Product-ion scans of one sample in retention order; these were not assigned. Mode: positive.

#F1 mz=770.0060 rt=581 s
strong (>30%): 727.505 728.012
medium (5-30%): 698.469 699.507 709.970 715.057 726.582 728.514 729.009 735.489 735.977 766.578 767.565 768.073

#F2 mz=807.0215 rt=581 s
strong (>30%): 725.031 725.532 727.509 728.011 728.513
medium (5-30%): 173.154 722.550 723.048 723.549 726.038 726.536 729.003 804.583
weak (<5%): 727.578

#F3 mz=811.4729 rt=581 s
strong (>30%): 727.508 728.011 728.514
medium (5-30%): 726.028 726.537 729.013 811.464
weak (<5%): 233.168 522.191 725.536 727.656 729.511 729.999 735.995

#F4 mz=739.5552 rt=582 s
strong (>30%): 736.569 737.071 737.570 739.547
medium (5-30%): 173.152 735.495 735.996 736.495 736.997
weak (<5%): 115.110 117.090 231.194 737.497

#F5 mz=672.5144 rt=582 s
strong (>30%): 672.509
medium (5-30%): 173.153 174.153 175.129 231.194 269.721 281.248 283.257 636.000 669.473 669.966 670.461 670.515 670.963

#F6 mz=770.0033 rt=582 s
strong (>30%): 727.507 728.011 769.995
medium (5-30%): 173.150 728.513 729.010 735.992 744.974 767.570 768.063
weak (<5%): 179.067 729.517 735.500 745.491

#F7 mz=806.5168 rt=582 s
strong (>30%): 725.028 725.531 727.507 728.010 728.510
medium (5-30%): 722.551 723.060 723.557 724.056 726.036 729.016 729.523 735.495 804.575

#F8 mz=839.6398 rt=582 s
strong (>30%): 727.506 728.011 839.635
medium (5-30%): 115.111 173.151 174.156 234.178 726.498 728.511 729.008 756.495 757.484 770.503 836.920

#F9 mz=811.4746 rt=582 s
strong (>30%): 727.508 728.008 728.510
medium (5-30%): 726.033 729.013 729.512
weak (<5%): 173.157 725.537 726.535 735.489 769.999 808.459 808.964 811.465

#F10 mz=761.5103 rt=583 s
strong (>30%): 727.507 728.008 728.508 761.502
medium (5-30%): 729.013 729.528 757.481 758.064 758.560 759.061 759.543
weak (<5%): 661.514 720.068 730.860

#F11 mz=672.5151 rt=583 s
strong (>30%): 672.508
medium (5-30%): 115.116 117.089 132.115 173.152 233.176 243.182 301.719 415.329 443.844 532.417 669.467 669.962 670.460

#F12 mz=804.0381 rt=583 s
strong (>30%): 723.054 725.029 725.527 727.505 728.008
medium (5-30%): 117.090 722.553 723.560 724.062 726.033 728.506 729.008 801.597 802.103

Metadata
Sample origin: Homo sapiens
Instrument: maXis
Preparation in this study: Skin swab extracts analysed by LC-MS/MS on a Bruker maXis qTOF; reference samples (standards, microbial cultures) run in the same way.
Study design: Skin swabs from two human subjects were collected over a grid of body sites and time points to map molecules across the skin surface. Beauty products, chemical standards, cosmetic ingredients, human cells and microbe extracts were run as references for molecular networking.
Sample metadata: material: skin swab
Dataset: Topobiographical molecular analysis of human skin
